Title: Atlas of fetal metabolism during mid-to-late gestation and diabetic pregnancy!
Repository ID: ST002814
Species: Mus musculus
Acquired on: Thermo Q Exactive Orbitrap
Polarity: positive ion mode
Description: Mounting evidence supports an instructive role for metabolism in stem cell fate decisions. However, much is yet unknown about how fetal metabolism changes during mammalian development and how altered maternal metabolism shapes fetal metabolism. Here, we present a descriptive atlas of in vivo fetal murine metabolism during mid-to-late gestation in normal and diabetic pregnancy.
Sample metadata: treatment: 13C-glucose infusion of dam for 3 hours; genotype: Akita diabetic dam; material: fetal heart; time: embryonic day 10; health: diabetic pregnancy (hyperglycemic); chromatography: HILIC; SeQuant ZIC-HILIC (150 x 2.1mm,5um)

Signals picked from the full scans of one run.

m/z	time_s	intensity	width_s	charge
168.9559	952	7.2e4	23	-
209.9728	952	7.2e4	19	-
873.8044	952	7.1e4	30	-
317.9163	952	6.7e4	19	-
140.9716	952	6.6e4	70	-
717.3325	952	6.5e4	23	-
928.7584	952	5.8e4	16	-
664.3503	952	5.6e4	16	2
275.0321	952	5.4e4	23	-
843.3055	952	5.4e4	19	-
234.8919	952	5.3e4	19	-
77.2049	952	5.2e4	13	-
234.9412	952	4.8e4	23	-
633.3497	952	4.8e4	16	-
885.2960	952	4.4e4	16	2
420.8670	952	4.4e4	19	-
455.8643	952	4.1e4	16	-
591.3584	952	3.9e4	13	-
759.3227	952	3.9e4	23	-
602.3490	952	3.8e4	10	-
127.9698	952	3.8e4	26	-
927.2874	952	3.7e4	23	-
88.9786	952	3.6e4	19	-
770.3142	952	3.6e4	20	-
707.8115	952	3.6e4	30	-
330.1700	952	3.4e4	60	-
749.8022	952	3.3e4	23	-
84.9638	952	3.1e4	23	-
938.2755	952	2.8e4	20	-
98.3099	952	2.8e4	16	-
896.2888	952	2.8e4	20	-
812.3052	952	2.7e4	26	-
356.8978	952	2.6e4	26	-
274.7863	952	2.6e4	19	-
790.3229	952	2.5e4	17	-
634.8219	952	2.3e4	23	-
72.0816	952	2.0e4	179	-
340.0415	952	1.8e4	29	-
663.8484	956	2.8e5	16	1
698.7939	956	2.7e5	19	1
590.8569	956	2.6e5	16	-
105.0428	956	2.6e5	26	-
621.8572	956	2.5e5	19	-
552.8113	956	2.5e5	23	-
614.8120	956	2.4e5	23	-
147.9983	956	2.3e5	26	-
822.7951	956	2.3e5	23	-
579.8658	956	2.2e5	16	-
862.8141	956	2.2e5	23	-
685.8306	956	2.0e5	23	-
946.7961	956	1.7e5	16	-
643.8389	956	1.7e5	23	-
601.8478	956	1.7e5	19	-
727.8211	956	1.5e5	26	-
760.7943	956	1.3e5	23	-
211.9520	956	1.3e5	23	-
559.8567	956	1.2e5	16	-
789.8221	956	1.2e5	26	-
186.9569	956	1.1e5	23	-
517.8657	956	1.1e5	16	-
696.8208	956	1.0e5	23	-
782.7768	956	9.2e4	19	-
622.3584	956	7.5e4	13	-
212.0330	956	7.5e4	26	-
895.7859	956	7.2e4	30	-
74.0972	956	6.9e4	396	-
720.7762	956	6.7e4	19	-
190.9542	956	6.6e4	26	-
581.8381	956	6.6e4	13	-
658.7744	956	6.0e4	19	-
804.7580	956	5.7e4	23	-
497.8564	956	5.4e4	13	-
979.7681	956	5.4e4	26	-
675.3408	956	5.3e4	19	2
864.7850	956	5.3e4	30	-
780.8025	956	5.2e4	26	-
206.9435	956	4.8e4	36	-
665.8211	956	4.7e4	19	-
748.3319	956	4.3e4	16	-
728.3223	956	4.1e4	23	-
706.3407	956	3.3e4	26	-
72.7583	956	3.3e4	19	-
290.2691	956	3.3e4	81	-
169.9800	956	3.1e4	19	-
86.5361	956	2.8e4	13	-
82.0270	956	2.6e4	19	-
560.3589	956	2.5e4	23	-
74.2289	956	2.4e4	13	-
286.9286	956	2.3e4	16	-
184.9614	956	2.1e4	50	-
950.7429	956	1.8e4	26	-
168.9402	959	2.3e5	19	-
168.8887	959	1.9e5	23	-
168.9708	959	1.8e5	16	-
128.9734	959	1.5e5	26	-
169.0061	959	1.5e5	26	-
168.9235	959	1.3e5	26	-
234.9082	959	8.8e4	19	-
592.8027	959	8.4e4	19	-
724.8171	959	7.3e4	13	-
598.8437	959	7.1e4	16	-
168.9757	959	7.0e4	26	-
528.8566	959	6.8e4	19	-
766.8083	959	6.4e4	13	-
296.9751	959	5.3e4	16	-
168.9180	959	4.8e4	19	-
274.9611	959	4.2e4	19	-
297.0564	959	4.0e4	26	-
145.9804	959	3.0e4	16	-
273.9525	959	3.0e4	23	-
274.8906	959	2.8e4	19	-
687.8046	959	2.4e4	33	-
826.7404	959	2.3e4	23	-
101.0037	959	2.1e4	23	-
794.8046	962	1.1e5	16	-
900.7695	962	9.9e4	16	-
682.8260	962	9.5e4	16	-
640.8349	962	9.0e4	13	-
713.8271	962	8.1e4	16	-
629.8439	962	7.9e4	13	-
234.9582	962	7.4e4	19	-
754.7860	962	7.3e4	13	-
146.1653	962	6.8e4	285	-
630.7863	962	6.4e4	16	-
651.8259	962	5.7e4	13	-
838.7678	962	5.5e4	16	-
671.8353	962	5.4e4	16	-
568.7849	962	5.2e4	16	-
180.9642	962	4.6e4	29	-
922.7496	962	3.8e4	16	-
250.9332	962	3.4e4	33	-
650.8222	962	3.0e4	13	-
460.8735	962	1.8e4	16	-
106.9841	962	1.6e4	23	-
458.8752	965	2.9e5	20	-
648.8222	965	2.9e5	16	-
626.8401	965	2.6e5	20	-
732.8045	965	2.3e5	16	-
710.8225	965	2.0e5	16	-
440.8389	965	2.0e5	20	-
586.8216	965	1.8e5	16	-
462.8207	965	1.7e5	20	-
670.8039	965	1.7e5	16	-
816.7869	965	1.4e5	20	-
524.8216	965	1.1e5	16	-
692.7859	965	8.2e4	16	-
608.8031	965	7.3e4	16	-
292.9082	965	6.6e4	33	-
714.7693	965	5.8e4	20	-
502.8131	965	5.5e4	16	-
546.8039	965	5.2e4	16	-
144.9200	965	5.2e4	24	-
984.7508	965	4.4e4	13	-
566.8391	965	3.7e4	13	-
184.9864	965	3.3e4	27	-
652.7680	965	2.0e4	27	-
580.8136	969	1.8e5	20	-
664.7959	969	1.4e5	20	-
412.8228	969	1.2e5	24	-
224.9127	969	1.2e5	30	-
642.8139	969	1.1e5	20	-
144.9336	969	1.1e5	24	-
518.8130	969	1.1e5	20	-
748.7785	969	1.0e5	17	-
478.7946	969	9.2e4	20	-
726.7956	969	8.6e4	17	-
832.7608	969	7.7e4	13	-
686.7780	969	7.3e4	20	-
230.9082	969	7.1e4	20	-
602.7951	969	6.9e4	20	-
540.7953	969	5.6e4	17	-
916.7425	969	5.0e4	17	-
144.9034	969	4.6e4	27	-
770.7602	969	4.6e4	10	-
708.7587	969	4.6e4	13	-
810.7791	969	3.7e4	13	-
582.8125	969	3.4e4	13	-
144.9380	969	3.1e4	24	-
358.8539	969	2.9e4	24	-
854.7409	969	2.8e4	20	-
706.7862	969	2.7e4	13	-
666.7943	969	2.5e4	17	-
518.7863	969	2.2e4	13	-
372.8301	972	2.2e5	24	-
80.9545	972	1.7e5	27	-
496.8311	972	1.5e5	20	-
434.8307	972	1.4e5	20	-
474.8492	972	1.3e5	24	-
456.8128	972	9.7e4	17	-
680.7697	972	8.4e4	23	1
352.8458	972	6.3e4	20	-
246.8820	972	5.9e4	20	-
764.7519	972	5.4e4	27	-
414.8465	972	5.4e4	30	-
124.9440	972	4.4e4	27	-
184.8536	972	3.8e4	23	-
932.7169	972	3.8e4	27	-
624.7770	972	3.2e4	17	-
78.9488	972	2.7e4	20	-
272.0330	972	2.5e4	34	-
786.7345	972	2.5e4	27	-
258.9367	972	2.4e4	41	-
724.7328	972	2.4e4	27	-
78.9378	972	2.3e4	17	-
228.0068	972	2.2e4	23	-
277.0950	972	2.2e4	59	-
622.8045	972	2.2e4	24	-
640.7508	972	2.0e4	27	-
584.7583	972	1.9e4	31	-
344.8401	976	2.2e5	20	-
322.8322	976	1.8e5	17	-
390.8666	976	1.8e5	20	-
366.8221	976	1.7e5	17	-
574.8055	976	1.6e5	20	-
428.8225	976	1.4e5	20	-
596.7875	976	1.2e5	20	-
284.8763	976	1.1e5	20	-
284.8378	976	1.0e5	17	-
388.8038	976	8.8e4	17	-
590.7794	976	8.0e4	17	-
79.9904	976	8.0e4	30	-
512.8051	976	7.8e4	17	-
406.8405	976	7.7e4	17	-
490.8231	976	7.3e4	17	-
450.8045	976	5.7e4	17	-
308.8820	976	5.3e4	23	-
658.7875	976	5.3e4	20	-
262.8560	976	4.6e4	17	-
534.7868	976	4.6e4	17	-
444.7964	976	4.4e4	17	-
576.8034	976	4.4e4	17	-
428.7975	976	4.2e4	20	-
140.9177	976	4.0e4	20	-
222.9020	976	3.9e4	20	-
494.7687	976	3.9e4	20	-
702.7515	976	3.8e4	27	-
864.7092	976	3.8e4	17	-
848.7348	976	3.7e4	27	-
324.8303	976	3.7e4	17	-
430.8202	976	3.7e4	17	-
472.7869	976	3.7e4	20	-
742.7695	976	3.7e4	17	-
144.9357	976	3.5e4	23	-
618.7697	976	3.5e4	24	-
780.7263	976	3.5e4	17	-
368.8200	976	3.0e4	17	-
164.8979	976	2.9e4	20	-
243.9808	976	2.9e4	52	-
598.7861	976	2.6e4	20	1
300.8116	976	2.2e4	14	-
948.6917	976	2.1e4	17	-
662.7324	976	1.9e4	31	-
806.7429	976	1.8e4	24	-
746.7154	976	1.8e4	27	-
514.8034	976	1.6e4	14	-
683.7729	976	1.4e4	27	-
500.8698	976	1.2e4	63	-
138.9196	979	2.4e5	20	-
260.8578	979	2.1e5	20	-
178.8736	979	1.9e5	20	-
96.9283	979	1.4e5	20	-
322.8581	979	1.2e5	20	-
144.9215	979	1.0e5	23	-
298.8136	979	7.5e4	14	-
218.8662	979	7.2e4	20	-
612.7613	979	4.6e4	20	-
360.8139	979	4.5e4	14	-
346.8379	979	4.3e4	20	-
144.9152	979	4.2e4	27	-
160.8945	979	4.1e4	17	-
696.7438	979	3.9e4	20	-
382.7959	979	3.8e4	14	-
276.8318	979	3.5e4	14	-
718.7257	979	3.2e4	17	-
160.9255	979	3.1e4	14	-
338.8061	979	2.9e4	17	-
506.7974	979	2.7e4	14	-
324.8558	979	2.6e4	17	-
528.7794	979	2.6e4	14	-
404.7778	979	2.4e4	14	-
238.8758	979	2.3e4	14	-
240.8865	979	2.1e4	20	-
802.7074	979	2.1e4	17	-
634.7431	979	1.7e4	17	-
550.7605	979	1.6e4	21	-
160.8734	979	1.5e4	17	-
725.7638	979	1.5e4	27	-
711.7690	979	1.1e4	27	-
144.9734	982	9.4e4	27	-
160.9552	982	4.1e4	17	-
89.0692	982	2.8e4	27	-
758.7429	982	2.4e4	17	-
78.9749	982	2.0e4	17	-
144.9534	982	1.8e4	20	-
198.9231	982	1.6e4	53	-
112.9802	986	1.8e5	31	-
152.9724	986	9.0e4	34	-
192.9650	986	3.7e4	41	-
160.9225	986	2.7e4	27	-
691.7602	986	1.1e4	24	-
144.9100	989	3.5e4	24	-
111.9793	989	1.5e4	17	-
142.0058	993	1.8e4	38	-
257.1496	996	8.7e3	31	-
278.2116	999	5.0e3	137	-
89.1080	1003	6.4e4	225	-
818.6817	1003	6.1e3	14	-
228.1962	1003	5.7e3	202	-
238.1801	1003	5.1e3	314	-
328.8818	1003	4.5e3	32	-
734.6996	1007	9.1e3	21	-
444.7720	1007	8.8e3	18	-
212.1367	1007	6.9e3	14	-
200.1647	1007	4.7e3	318	-
590.7792	1010	3.5e4	25	-
628.7350	1010	1.9e4	18	-
712.7172	1010	1.6e4	22	-
528.7787	1010	1.4e4	22	-
592.7775	1010	1.1e4	18	-
466.7794	1010	1.0e4	18	-
728.6909	1010	9.9e3	14	-
488.7612	1010	9.0e3	18	-
630.7328	1010	8.3e3	14	-
614.7592	1010	7.6e3	14	-
226.9108	1010	4.7e3	14	-
216.8680	1014	1.4e5	22	-
178.8737	1014	6.8e4	22	-
298.8136	1014	5.9e4	22	-
360.8139	1014	3.9e4	22	-
444.7962	1014	3.2e4	25	-
382.7964	1014	3.1e4	22	-
218.8661	1014	2.8e4	25	-
276.8317	1014	2.7e4	18	-
606.7533	1014	2.3e4	22	-
300.8118	1014	1.5e4	22	-
460.7702	1014	1.5e4	18	-
422.8145	1014	1.5e4	18	-
338.8320	1014	1.5e4	18	-
506.7972	1014	1.4e4	22	-
404.7781	1014	1.3e4	22	-
362.8119	1014	1.1e4	18	-
446.7949	1014	1.1e4	22	-
644.7087	1014	1.0e4	14	-
522.7712	1014	1.0e4	14	-
622.7271	1014	9.3e3	14	-
398.7708	1014	9.2e3	14	-
544.7530	1014	9.2e3	14	-
384.7942	1014	8.9e3	14	-
608.7510	1014	8.8e3	14	-
690.7345	1014	6.9e3	14	-
344.8548	1014	6.7e3	29	-
420.7519	1014	5.6e3	14	-
184.0733	1014	4.6e3	91	-
238.8912	1017	2.0e4	25	-
340.8318	1017	1.6e4	29	-
232.8420	1017	1.5e4	18	-
172.9197	1017	1.3e4	29	-
316.8155	1017	1.3e4	25	-
250.8436	1017	1.2e4	22	-
320.8370	1017	1.1e4	22	-
422.7788	1017	9.8e3	25	-
274.8587	1017	9.1e3	18	-
516.8438	1017	8.4e3	22	-
278.8300	1017	8.3e3	14	-
304.8629	1017	7.8e3	25	-
356.8067	1017	7.6e3	18	-
254.8652	1017	7.0e3	15	-
360.8292	1017	6.4e3	15	-
224.1286	1017	4.5e3	80	-
128.0709	1017	4.4e3	356	-
177.0549	1017	4.4e3	311	-
230.1750	1017	4.1e3	202	-
234.8700	1021	3.2e4	25	-
156.9457	1021	2.6e4	71	-
212.1291	1021	2.4e4	33	-
194.8773	1021	2.1e4	29	-
196.8784	1021	1.7e4	29	-
258.8846	1021	1.5e4	29	-
218.8918	1021	1.2e4	15	-
406.8038	1021	1.1e4	33	-
152.9204	1021	1.0e4	25	-
174.8963	1021	9.7e3	25	-
266.9072	1021	8.2e3	36	-
258.8526	1021	6.9e3	29	-
244.9253	1021	6.7e3	33	-
212.8523	1021	6.1e3	18	-
316.8685	1021	5.8e3	18	-
216.9095	1021	5.8e3	14	-
212.9120	1021	5.3e3	14	-
282.8809	1021	5.3e3	18	-
528.7421	1021	5.0e3	15	-
79.0297	1021	4.7e3	22	-
118.1207	1021	4.2e3	84	-
300.8415	1025	2.0e4	29	-
222.9173	1025	2.0e4	36	-
153.9580	1025	1.4e4	50	-
137.9806	1025	1.2e4	47	-
200.9356	1025	8.8e3	33	-
212.0554	1025	7.9e3	25	-
211.9574	1025	7.8e3	33	-
